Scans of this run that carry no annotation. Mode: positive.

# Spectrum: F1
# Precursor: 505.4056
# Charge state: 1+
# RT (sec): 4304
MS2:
492.0324 <7.9>; 488.4704 <68.8>; 487.5191 <100.0>; 478.5667 <4.1>; 469.6678 <4.7>; 463.3282 <4.9>; 449.4945 <4.5>; 435.4800 <5.0>
433.4352 <9.4>; 379.3271 <5.1>; 255.2405 <12.9>; 253.0705 <7.7>; 227.2414 <8.9>; 209.2182 <5.5>

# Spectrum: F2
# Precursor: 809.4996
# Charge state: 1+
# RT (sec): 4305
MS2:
792.3037 <28.3>; 791.1987 <5.4>; 435.4559 <100.0>; 417.4370 <53.5>; 340.0195 <19.6>

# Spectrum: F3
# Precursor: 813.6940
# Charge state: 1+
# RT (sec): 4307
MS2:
796.5289 <6.1>; 795.6499 <35.5>; 183.9878 <100.0>

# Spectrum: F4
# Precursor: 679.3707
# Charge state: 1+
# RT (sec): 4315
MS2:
662.5543 <70.7>; 661.6008 <100.0>; 660.8470 <30.1>; 650.9108 <25.3>; 643.8201 <22.6>; 621.5505 <16.1>; 619.3661 <21.7>; 607.6358 <24.2>
606.5189 <16.1>; 605.5730 <22.6>; 479.4652 <15.4>; 435.4810 <12.8>; 418.3480 <11.0>; 417.4251 <18.8>; 408.4444 <16.8>; 391.4526 <18.3>
381.3680 <16.0>; 310.3207 <22.2>; 228.1699 <16.2>; 214.2002 <17.0>; 213.1688 <12.4>; 187.1779 <11.1>

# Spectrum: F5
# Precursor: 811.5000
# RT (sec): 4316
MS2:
794.5358 <63.2>; 793.7103 <56.1>; 792.8451 <26.7>; 764.6052 <15.0>; 752.7081 <19.4>; 751.6608 <46.6>; 565.5975 <10.6>; 552.6226 <13.4>
551.4380 <9.7>; 538.4838 <30.2>; 537.5341 <36.9>; 524.5317 <10.5>; 437.4114 <83.2>; 436.4311 <60.7>; 435.4297 <100.0>; 419.5052 <43.7>
418.5018 <28.7>; 417.3864 <51.5>; 342.0974 <14.4>; 340.9499 <10.9>; 339.9752 <15.0>; 184.0139 <63.8>

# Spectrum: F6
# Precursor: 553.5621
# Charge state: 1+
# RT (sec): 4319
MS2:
536.5745 <9.2>; 535.5634 <100.0>; 481.4353 <39.6>; 281.2853 <4.1>

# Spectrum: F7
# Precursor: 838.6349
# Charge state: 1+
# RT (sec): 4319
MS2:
773.5499 <100.0>; 761.5124 <20.5>; 549.2972 <8.7>; 521.2653 <47.2>; 509.2285 <4.6>; 299.0284 <10.2>; 297.0126 <10.0>; 268.9810 <18.2>
184.0752 <26.6>

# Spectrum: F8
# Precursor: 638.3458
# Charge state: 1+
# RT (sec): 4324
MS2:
582.2519 <100.0>; 581.2490 <14.1>; 526.1889 <28.8>; 525.1851 <10.2>; 394.0942 <7.0>; 393.0902 <8.9>

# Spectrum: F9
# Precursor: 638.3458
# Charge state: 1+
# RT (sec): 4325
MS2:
621.3036 <32.5>; 583.2237 <6.0>; 582.2731 <100.0>; 581.2388 <16.9>

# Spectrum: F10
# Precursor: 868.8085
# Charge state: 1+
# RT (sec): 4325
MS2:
185.0797 <4.5>; 184.0751 <100.0>

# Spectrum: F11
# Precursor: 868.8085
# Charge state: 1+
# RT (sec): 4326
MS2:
851.8800 <75.3>; 851.0934 <73.1>; 833.2479 <17.2>; 805.8477 <20.6>; 791.7770 <47.5>; 763.7039 <19.1>; 749.6688 <37.2>; 735.6719 <31.3>
721.6633 <31.4>; 693.7271 <40.7>; 679.6895 <20.0>; 623.6228 <21.8>; 595.6295 <19.9>; 523.6173 <19.4>; 507.6584 <25.5>; 493.5716 <29.7>
479.4546 <100.0>; 455.4258 <20.4>; 427.4621 <44.7>; 371.2714 <23.6>; 299.2927 <16.5>; 184.0683 <41.7>

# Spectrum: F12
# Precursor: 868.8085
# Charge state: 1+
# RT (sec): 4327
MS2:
851.8297 <100.0>; 850.8041 <67.5>; 833.7992 <28.9>; 821.6313 <42.7>; 805.8409 <21.1>; 791.8412 <45.1>; 777.8435 <19.7>; 763.6833 <37.1>
749.8131 <30.6>; 735.7047 <34.4>; 721.6680 <19.3>; 707.6836 <27.7>; 693.7571 <28.6>; 679.6713 <23.6>; 595.4030 <28.1>; 493.5522 <21.2>
479.5870 <76.6>; 465.4959 <23.5>; 455.3963 <52.3>; 451.5048 <42.3>; 427.3996 <80.4>; 184.0979 <26.8>

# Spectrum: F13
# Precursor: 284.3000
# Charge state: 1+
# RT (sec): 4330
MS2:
267.9146 <5.1>; 267.2600 <100.0>; 266.2724 <41.6>; 256.3179 <12.2>; 249.2773 <62.6>; 248.2866 <22.8>; 228.2644 <5.2>; 158.1616 <13.1>

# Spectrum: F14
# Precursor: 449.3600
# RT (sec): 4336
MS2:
449.3533 <32.9>; 432.2158 <20.0>; 431.3714 <84.0>; 430.3680 <11.0>; 413.3415 <18.3>; 393.1222 <23.2>; 389.1753 <6.1>; 377.4079 <9.3>
351.3504 <6.4>; 309.2460 <41.1>; 308.2433 <43.5>; 307.1657 <11.4>; 291.1344 <100.0>; 290.1716 <83.5>; 289.1688 <48.5>; 150.0448 <5.8>
149.0207 <12.1>; 143.0135 <8.5>; 142.0543 <89.9>; 141.0567 <72.4>; 100.0830 <17.3>; 83.1118 <5.6>

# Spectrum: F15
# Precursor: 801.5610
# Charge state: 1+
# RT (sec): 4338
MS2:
219.1766 <22.1>; 184.0753 <100.0>

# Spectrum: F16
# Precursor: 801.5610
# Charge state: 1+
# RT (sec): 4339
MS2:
784.2802 <37.8>; 728.3713 <9.6>; 219.1353 <100.0>; 203.0410 <5.8>; 184.0718 <9.0>

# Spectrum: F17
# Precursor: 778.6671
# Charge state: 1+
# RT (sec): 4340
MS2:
761.6462 <19.0>; 760.6855 <11.1>; 743.5946 <100.0>; 731.5767 <5.0>; 507.4688 <6.2>

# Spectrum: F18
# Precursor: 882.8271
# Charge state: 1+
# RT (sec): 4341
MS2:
865.7898 <69.1>; 864.8613 <89.9>; 847.8849 <41.7>; 819.6864 <29.2>; 805.8938 <58.1>; 777.8197 <34.0>; 749.6978 <29.1>; 721.6696 <57.7>
707.6971 <49.9>; 693.6243 <42.4>; 665.6322 <32.6>; 609.6349 <31.4>; 581.5256 <45.8>; 580.6615 <38.3>; 507.6013 <33.1>; 497.4972 <25.1>
469.4394 <75.3>; 465.4693 <36.0>; 455.3438 <35.9>; 451.4658 <94.8>; 441.3221 <100.0>; 423.4411 <24.8>

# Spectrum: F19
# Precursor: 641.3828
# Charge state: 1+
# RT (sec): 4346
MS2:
633.1956 <10.6>; 624.6352 <86.2>; 623.6758 <100.0>; 622.7211 <37.6>; 605.8192 <9.6>; 591.6130 <8.7>; 585.4235 <16.3>; 581.5433 <13.3>
551.5162 <8.4>; 536.5822 <21.8>; 529.2965 <12.4>; 508.5034 <13.0>; 453.3401 <11.0>; 452.4338 <11.3>; 424.5083 <14.0>; 367.4421 <13.2>
340.1174 <9.9>; 333.2740 <8.2>; 283.2889 <18.6>; 255.2963 <13.0>; 200.2421 <10.4>; 194.9742 <87.0>

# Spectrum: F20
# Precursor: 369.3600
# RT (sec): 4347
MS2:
351.2451 <20.7>; 287.2355 <66.4>; 285.3196 <20.0>; 273.2291 <45.9>; 259.2252 <54.1>; 257.1950 <57.1>; 247.1852 <24.8>; 243.1746 <100.0>
233.1706 <64.3>; 229.2058 <36.8>; 219.1591 <28.9>; 217.1193 <22.5>; 215.1078 <42.8>; 205.1662 <17.9>; 203.1315 <51.1>; 201.2328 <19.2>
189.1101 <40.0>; 175.1262 <33.2>; 161.1099 <53.8>; 149.0971 <32.5>; 147.0642 <44.6>; 135.0809 <54.1>

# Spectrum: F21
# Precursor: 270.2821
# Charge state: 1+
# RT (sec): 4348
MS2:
253.2357 <13.4>; 252.2859 <25.7>; 238.2668 <4.4>; 234.2161 <4.9>; 216.2097 <4.3>; 210.1997 <8.8>; 158.0889 <100.0>; 71.0254 <4.9>

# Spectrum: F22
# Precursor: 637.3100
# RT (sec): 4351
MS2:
637.3118 <37.8>; 581.2495 <100.0>; 525.1859 <18.6>; 393.0904 <5.5>

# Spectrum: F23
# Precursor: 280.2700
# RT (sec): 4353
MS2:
280.2667 <100.0>; 263.2397 <55.5>; 245.2292 <32.8>; 184.1716 <3.2>; 179.1814 <4.1>; 170.1557 <3.2>; 165.1654 <5.3>; 163.1498 <3.8>
161.1343 <3.3>; 156.1401 <3.2>; 151.1499 <3.7>; 149.1341 <4.3>; 142.1241 <4.1>; 137.1339 <4.0>; 135.1182 <3.7>; 128.1084 <4.9>
123.1182 <5.1>; 121.1026 <2.9>; 114.0926 <4.3>; 109.1024 <6.4>; 97.1023 <3.0>; 95.0866 <6.2>

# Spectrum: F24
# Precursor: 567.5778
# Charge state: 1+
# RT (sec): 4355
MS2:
550.6486 <25.4>; 549.5502 <100.0>; 511.3020 <13.9>; 507.4206 <4.7>; 495.4608 <28.7>; 329.3152 <9.2>; 328.2984 <16.3>; 327.3975 <8.1>
311.2899 <39.0>; 310.2699 <44.1>; 301.3086 <11.2>; 300.3312 <4.6>; 299.3706 <7.7>; 284.3168 <8.9>; 283.2594 <23.4>; 282.3405 <34.7>

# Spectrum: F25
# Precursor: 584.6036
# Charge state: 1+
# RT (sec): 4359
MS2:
566.5700 <100.0>; 498.0023 <47.5>; 450.9809 <65.3>; 331.8715 <50.3>; 233.2941 <47.8>; 231.0595 <47.1>; 220.1795 <70.4>; 219.1762 <91.6>
214.9059 <46.5>; 189.8104 <43.6>; 175.0219 <45.0>; 100.9520 <48.5>

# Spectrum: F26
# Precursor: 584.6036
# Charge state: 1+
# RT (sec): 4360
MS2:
584.5977 <100.0>; 574.9420 <3.5>; 568.5023 <3.4>; 567.4844 <33.0>; 566.6624 <28.5>; 554.9832 <3.0>; 540.9138 <3.4>; 539.6938 <4.6>
528.2300 <3.6>; 525.3960 <4.1>; 524.5311 <4.0>; 507.5273 <20.3>; 454.6981 <3.3>; 395.4103 <4.0>; 371.0610 <3.3>; 310.6835 <3.3>
302.2772 <2.5>; 283.1935 <4.7>; 273.0073 <3.9>; 244.0828 <2.6>; 220.2365 <6.9>; 219.1148 <14.2>

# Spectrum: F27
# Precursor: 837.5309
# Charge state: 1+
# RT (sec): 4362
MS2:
820.5950 <12.9>; 819.7604 <4.8>; 463.4237 <100.0>; 445.4205 <61.9>; 339.9997 <14.4>

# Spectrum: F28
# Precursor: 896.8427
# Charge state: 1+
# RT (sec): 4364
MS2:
880.7533 <6.8>; 879.8928 <100.0>; 879.1290 <26.7>; 861.7391 <10.5>; 836.7401 <5.9>; 833.6421 <6.7>; 820.0726 <6.8>; 777.7697 <6.2>
763.6743 <7.8>; 625.5988 <6.6>; 623.6588 <8.8>; 601.6300 <8.5>; 600.6471 <6.8>; 599.6167 <25.2>; 598.7209 <7.1>; 597.6664 <13.8>
575.6029 <11.6>; 551.6266 <38.9>; 547.5608 <5.9>; 535.7596 <8.1>; 451.4412 <14.5>; 313.2413 <7.4>

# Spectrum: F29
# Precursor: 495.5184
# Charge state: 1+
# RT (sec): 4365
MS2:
477.3576 <70.7>; 441.5224 <22.3>; 440.3314 <25.0>; 439.2891 <100.0>; 425.4136 <38.8>; 423.3522 <43.1>; 411.5049 <32.5>; 383.4114 <75.9>
369.4543 <55.2>; 355.3877 <44.0>; 327.3599 <40.5>; 313.2955 <38.2>; 307.3767 <19.9>; 299.3293 <36.4>; 293.2680 <19.2>; 285.2923 <51.0>
271.3303 <33.3>; 257.3110 <19.9>; 243.3050 <22.6>; 229.1956 <19.8>; 223.1502 <17.5>; 191.2103 <17.2>

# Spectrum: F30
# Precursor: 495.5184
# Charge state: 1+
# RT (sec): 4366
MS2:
478.3881 <27.2>; 477.4538 <66.3>; 440.2513 <18.7>; 439.2604 <100.0>; 425.4242 <24.6>; 423.4926 <44.5>; 411.4886 <26.5>; 397.4530 <39.3>
383.3590 <57.2>; 369.3744 <55.2>; 363.3359 <18.8>; 355.3927 <48.4>; 341.2864 <33.2>; 327.3723 <36.3>; 313.3141 <49.0>; 299.2634 <47.6>
285.3357 <35.6>; 271.2321 <34.6>; 257.2806 <31.4>; 255.2169 <19.9>; 243.1752 <24.5>; 237.2855 <17.9>

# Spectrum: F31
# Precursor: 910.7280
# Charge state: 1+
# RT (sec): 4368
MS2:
893.8104 <26.3>; 892.8729 <100.0>; 877.6477 <26.7>; 861.5612 <25.5>; 852.8887 <11.8>; 847.8724 <44.1>; 817.4475 <13.2>; 805.9247 <18.9>
742.7388 <12.0>; 707.6849 <23.8>; 693.5343 <18.9>; 658.4097 <17.9>; 650.5159 <19.6>; 628.6844 <15.0>; 611.4187 <12.6>; 609.7399 <16.0>
608.6226 <12.1>; 593.2235 <14.9>; 525.4943 <29.9>; 521.4733 <13.1>; 507.5863 <27.8>; 479.5618 <12.1>

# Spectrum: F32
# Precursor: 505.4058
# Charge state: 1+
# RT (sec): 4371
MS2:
489.0868 <9.5>; 488.3469 <62.6>; 487.5411 <100.0>; 469.4187 <7.9>; 449.4648 <5.6>; 445.3439 <6.7>; 433.3428 <5.3>; 415.3771 <6.6>
393.3113 <7.7>; 305.2846 <4.9>; 281.2033 <7.2>; 252.9992 <11.5>; 235.1929 <5.7>; 233.2248 <4.0>; 227.2075 <6.0>; 209.1462 <4.3>

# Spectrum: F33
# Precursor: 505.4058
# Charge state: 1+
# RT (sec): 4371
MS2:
496.9217 <4.4>; 489.1810 <6.4>; 488.3430 <73.1>; 487.5357 <100.0>; 478.3759 <9.2>; 449.4059 <10.1>; 446.2736 <4.1>; 445.3456 <9.6>
433.3606 <12.7>; 407.2693 <7.0>; 307.2957 <4.1>; 281.2921 <8.6>; 252.9524 <7.1>; 235.1630 <8.2>; 193.1463 <4.2>; 183.2083 <5.0>

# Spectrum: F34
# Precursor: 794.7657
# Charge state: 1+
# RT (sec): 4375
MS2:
653.5580 <6.4>; 549.4902 <10.1>; 523.4745 <17.8>; 522.4622 <5.4>; 521.4586 <10.4>; 264.2705 <8.9>; 184.0752 <100.0>; 123.1182 <4.2>
109.1022 <7.4>; 95.0866 <8.3>

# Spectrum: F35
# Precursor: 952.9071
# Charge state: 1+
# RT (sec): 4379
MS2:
935.8950 <100.0>; 934.7926 <13.4>; 917.7625 <9.5>; 895.3218 <5.6>; 893.2263 <6.2>; 875.2561 <12.6>; 863.7317 <8.0>; 845.7230 <11.7>
763.6857 <7.5>; 749.9347 <5.9>; 746.7720 <7.0>; 679.6083 <17.1>; 653.7087 <47.8>; 652.6918 <5.3>; 651.6508 <32.3>; 631.9372 <8.3>
609.6229 <6.3>; 605.6959 <26.1>; 604.6002 <5.3>; 603.6974 <17.5>; 511.5793 <5.8>; 507.4297 <5.4>

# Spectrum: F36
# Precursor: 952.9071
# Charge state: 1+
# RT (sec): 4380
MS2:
935.8840 <100.0>; 934.8558 <33.9>; 905.5944 <10.1>; 893.0433 <8.3>; 889.9731 <6.5>; 875.7068 <17.0>; 845.7025 <15.4>; 707.7682 <18.1>
679.7278 <13.7>; 653.5612 <39.3>; 651.6266 <25.2>; 631.6710 <6.7>; 629.5958 <7.4>; 621.3621 <6.3>; 607.6865 <5.8>; 605.7023 <28.1>
567.5507 <5.9>; 507.6838 <7.4>; 451.4398 <5.9>; 357.3497 <6.3>; 339.4077 <6.2>; 325.3080 <6.8>

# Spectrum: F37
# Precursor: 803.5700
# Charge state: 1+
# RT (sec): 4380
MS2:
773.5561 <5.5>; 549.2902 <5.8>; 271.0506 <9.9>; 255.0597 <4.3>; 239.0587 <5.0>; 219.1772 <4.2>; 185.0788 <11.5>; 184.0752 <100.0>
121.0298 <8.7>; 111.1188 <4.8>; 109.1020 <4.6>; 95.0872 <5.5>

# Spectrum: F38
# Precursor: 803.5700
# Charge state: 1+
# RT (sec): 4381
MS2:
786.6848 <60.2>; 785.9037 <65.8>; 784.9009 <23.8>; 773.5912 <27.0>; 768.5990 <10.2>; 767.8389 <13.8>; 750.6495 <12.7>; 743.9397 <10.6>
731.5144 <13.8>; 730.4698 <29.0>; 671.7020 <10.5>; 551.3665 <23.6>; 550.6689 <11.3>; 549.4395 <22.6>; 519.6273 <10.2>; 474.4564 <10.8>
449.3459 <10.9>; 435.4258 <11.0>; 221.0422 <19.2>; 220.1646 <100.0>; 219.1467 <81.2>; 184.0549 <23.9>

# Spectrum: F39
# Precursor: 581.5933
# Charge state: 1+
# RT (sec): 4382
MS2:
525.1852 <100.0>; 491.4512 <4.2>; 469.1195 <20.2>; 393.0904 <50.8>; 337.0273 <27.9>; 265.9418 <4.2>; 239.0502 <7.1>; 197.0636 <4.1>
147.1187 <6.0>; 143.9812 <4.2>

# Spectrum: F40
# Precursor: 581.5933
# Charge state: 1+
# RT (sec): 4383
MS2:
563.5803 <39.8>; 526.2295 <30.1>; 525.2119 <100.0>; 509.4859 <14.9>

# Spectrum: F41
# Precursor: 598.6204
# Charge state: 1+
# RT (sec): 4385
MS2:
588.3001 <8.1>; 581.5941 <85.8>; 580.6243 <100.0>; 563.6780 <14.2>; 562.5769 <17.4>; 543.3862 <13.0>; 542.3356 <19.7>; 541.3611 <8.5>
540.4689 <10.6>; 538.5467 <8.0>; 525.1700 <8.8>; 521.5906 <11.9>; 507.6156 <12.4>; 479.5558 <9.2>; 465.4675 <15.3>; 437.5244 <9.8>
423.5212 <22.8>; 417.4851 <8.8>; 411.3481 <7.1>; 336.1713 <8.1>; 241.2471 <11.5>; 185.0762 <8.4>

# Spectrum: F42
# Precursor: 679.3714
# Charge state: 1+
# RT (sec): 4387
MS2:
662.5082 <100.0>; 661.4639 <94.2>; 644.1430 <9.2>; 637.0222 <9.0>; 623.4278 <34.4>; 621.6303 <15.6>; 619.3737 <22.0>; 605.5281 <10.0>
591.5576 <11.7>; 583.6024 <13.0>; 577.6840 <8.5>; 558.8107 <10.8>; 547.6316 <12.7>; 539.3711 <25.5>; 511.4966 <10.2>; 473.4548 <12.0>
439.4281 <10.3>; 423.4081 <28.4>; 409.3530 <7.9>; 381.4543 <13.4>; 379.4216 <11.9>; 233.0472 <10.4>

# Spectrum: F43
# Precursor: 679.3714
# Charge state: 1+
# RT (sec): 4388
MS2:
662.6240 <55.7>; 661.5283 <100.0>; 643.4466 <9.8>; 629.5703 <7.2>; 623.4217 <11.8>; 621.5914 <10.9>; 619.4052 <9.9>; 609.3827 <6.9>
581.6752 <6.2>; 579.7447 <8.8>; 551.5201 <8.5>; 525.5234 <6.1>; 485.2404 <6.1>; 473.2929 <16.8>; 465.3870 <9.0>; 436.4553 <8.7>
423.4225 <14.8>; 399.2067 <7.8>; 393.3194 <7.0>; 343.2524 <7.1>; 300.1920 <8.4>; 173.0664 <7.8>

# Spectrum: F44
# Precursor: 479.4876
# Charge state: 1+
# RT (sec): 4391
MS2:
461.4737 <11.3>; 425.4113 <100.0>; 407.3802 <16.8>; 389.4182 <7.9>; 387.4156 <4.2>; 255.2239 <5.2>; 237.2506 <4.9>; 209.1405 <4.1>
125.0465 <4.4>; 111.1505 <7.1>

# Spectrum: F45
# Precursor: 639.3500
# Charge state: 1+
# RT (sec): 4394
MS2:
583.2542 <100.0>; 582.2513 <23.4>; 527.1914 <22.8>; 526.1908 <12.3>; 433.1608 <4.4>; 394.0955 <9.1>; 393.0908 <5.4>; 338.0300 <4.2>
337.0279 <6.0>; 331.1353 <6.6>; 311.3011 <6.2>; 283.2656 <9.9>; 195.0385 <4.3>; 123.1179 <5.5>; 109.1020 <5.3>; 97.1027 <5.3>
95.0865 <4.2>

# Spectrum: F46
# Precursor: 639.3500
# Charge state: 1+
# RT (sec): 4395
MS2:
622.4387 <33.5>; 621.6707 <34.4>; 620.8301 <9.1>; 583.2848 <100.0>; 582.3278 <19.1>; 433.1323 <4.5>; 387.2039 <4.7>

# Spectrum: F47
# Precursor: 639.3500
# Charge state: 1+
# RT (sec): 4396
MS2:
622.5696 <41.4>; 621.8000 <29.5>; 620.7015 <11.7>; 584.2532 <8.5>; 583.2527 <100.0>; 582.2332 <31.4>; 579.5657 <4.6>; 527.2025 <5.7>

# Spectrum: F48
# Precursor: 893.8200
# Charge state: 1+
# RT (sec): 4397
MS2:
893.8118 <100.0>; 876.7097 <21.2>; 875.8323 <14.1>; 857.9009 <5.0>; 833.6116 <3.3>; 823.5377 <5.1>; 675.5330 <5.0>; 625.6726 <4.3>
620.9811 <3.0>; 619.8503 <2.7>; 609.5405 <2.7>; 563.6206 <3.5>; 519.5419 <4.7>; 485.2640 <4.4>; 480.6577 <6.7>; 479.5227 <5.1>
471.4630 <2.7>; 465.4646 <2.7>; 452.5472 <4.2>; 423.4335 <2.8>; 407.4850 <2.8>; 389.2691 <4.8>

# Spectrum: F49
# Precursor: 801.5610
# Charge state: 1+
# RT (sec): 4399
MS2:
219.1763 <36.2>; 184.0751 <100.0>

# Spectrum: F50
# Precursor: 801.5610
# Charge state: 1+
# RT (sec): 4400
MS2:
784.4915 <20.2>; 783.8859 <15.6>; 782.8190 <4.6>; 728.5376 <8.6>; 219.0952 <100.0>; 203.0680 <6.8>; 184.0236 <4.1>

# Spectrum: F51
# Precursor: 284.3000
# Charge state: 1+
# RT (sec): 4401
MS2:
267.2675 <100.0>; 266.2523 <43.3>; 249.2628 <55.1>; 248.2135 <21.4>; 247.2300 <5.2>

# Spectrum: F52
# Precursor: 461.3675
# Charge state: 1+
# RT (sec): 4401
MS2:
444.3466 <6.0>; 443.4127 <39.0>; 425.4161 <5.1>; 389.7056 <4.2>; 321.2457 <30.9>; 307.2279 <45.2>; 303.0797 <95.2>; 289.2083 <100.0>
155.0882 <61.8>; 149.0776 <10.0>; 141.0788 <86.2>; 113.1393 <6.5>; 85.0883 <45.7>; 83.1051 <9.4>

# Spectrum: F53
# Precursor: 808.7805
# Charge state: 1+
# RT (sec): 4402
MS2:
535.4774 <5.8>; 299.2612 <5.5>; 184.0752 <100.0>; 149.1329 <4.1>; 135.1180 <9.2>; 125.0009 <6.0>; 123.1181 <7.8>; 121.1024 <10.8>
109.1023 <8.7>; 97.1023 <7.9>; 95.0865 <18.5>

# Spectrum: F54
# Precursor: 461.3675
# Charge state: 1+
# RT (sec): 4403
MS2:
443.4802 <21.9>; 321.2446 <39.2>; 307.1917 <36.6>; 303.1638 <68.1>; 289.1202 <100.0>; 155.1086 <46.9>; 149.0324 <11.8>; 141.0592 <67.4>
113.1333 <5.5>; 99.0897 <38.9>

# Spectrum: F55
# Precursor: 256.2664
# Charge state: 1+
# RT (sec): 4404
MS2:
238.9677 <29.4>; 238.1435 <100.0>; 237.1982 <5.6>; 228.2528 <38.4>; 224.1041 <6.1>; 214.1809 <5.4>; 211.1029 <5.0>; 210.1712 <13.0>
201.2228 <16.4>; 200.1926 <36.6>; 199.0790 <13.2>; 197.0106 <15.0>; 196.1097 <34.5>; 184.2281 <4.7>; 180.0619 <22.0>; 172.0888 <11.4>
157.8582 <5.3>; 142.1102 <4.1>; 117.1091 <4.8>; 112.0628 <5.6>; 102.1273 <15.1>; 81.0893 <4.3>

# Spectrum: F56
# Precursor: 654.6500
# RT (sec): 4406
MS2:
637.4831 <78.7>; 636.6801 <22.8>; 535.7054 <6.8>; 479.5578 <36.9>; 465.4700 <9.1>; 451.4848 <88.4>; 437.5304 <20.0>; 423.4704 <93.7>
409.4279 <35.5>; 395.4331 <100.0>; 381.4171 <46.6>; 367.3604 <60.8>; 353.3624 <53.9>; 339.3608 <54.4>; 325.3187 <56.9>; 311.3338 <40.6>
297.2761 <62.1>; 283.2558 <19.0>; 269.2466 <59.4>; 255.3158 <10.7>; 241.1928 <35.2>; 213.2265 <12.0>

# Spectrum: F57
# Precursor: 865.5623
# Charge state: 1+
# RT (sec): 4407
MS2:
848.5331 <15.0>; 847.7563 <13.2>; 491.4676 <100.0>; 339.9771 <14.4>

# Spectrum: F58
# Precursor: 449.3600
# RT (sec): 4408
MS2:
432.3484 <7.4>; 431.3152 <70.0>; 414.1762 <5.4>; 413.4904 <8.7>; 395.2812 <12.7>; 393.2123 <11.6>; 389.3080 <14.9>; 377.4549 <9.9>
359.2886 <6.4>; 309.2241 <42.8>; 308.2579 <32.6>; 291.1331 <98.0>; 290.1733 <75.4>; 289.0768 <49.5>; 149.0006 <5.0>; 143.0411 <17.4>
142.1076 <63.7>; 141.1359 <100.0>; 123.0496 <6.5>; 99.1071 <31.1>; 86.1022 <15.6>; 85.1050 <37.7>

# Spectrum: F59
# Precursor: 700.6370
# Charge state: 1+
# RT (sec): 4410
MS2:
436.4946 <5.9>; 109.1019 <4.2>; 106.0052 <6.2>; 105.0016 <100.0>; 97.1022 <5.6>

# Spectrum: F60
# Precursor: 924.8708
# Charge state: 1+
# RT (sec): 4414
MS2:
907.9840 <100.0>; 907.0607 <18.5>; 889.8616 <6.4>; 865.0061 <5.2>; 853.0598 <4.1>; 653.7648 <4.8>; 651.5927 <20.0>; 625.6110 <23.4>
624.6477 <8.7>; 623.5109 <5.3>; 605.8210 <4.1>; 603.6024 <10.5>; 579.5946 <14.0>; 578.5404 <9.1>; 577.5995 <36.3>; 576.6000 <6.8>
507.5980 <4.4>; 479.5816 <4.3>; 313.3113 <6.5>

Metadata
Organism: Mus musculus
Acquired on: LTQ Orbitrap Velos
Preparation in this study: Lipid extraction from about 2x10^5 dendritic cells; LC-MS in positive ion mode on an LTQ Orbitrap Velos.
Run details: time: 12 h; method: lipidomics, positive mode, LTQ Orbitrap Velos; material: dendritic cells; treatment: West Nile virus wild type (WNV-NY)
Study: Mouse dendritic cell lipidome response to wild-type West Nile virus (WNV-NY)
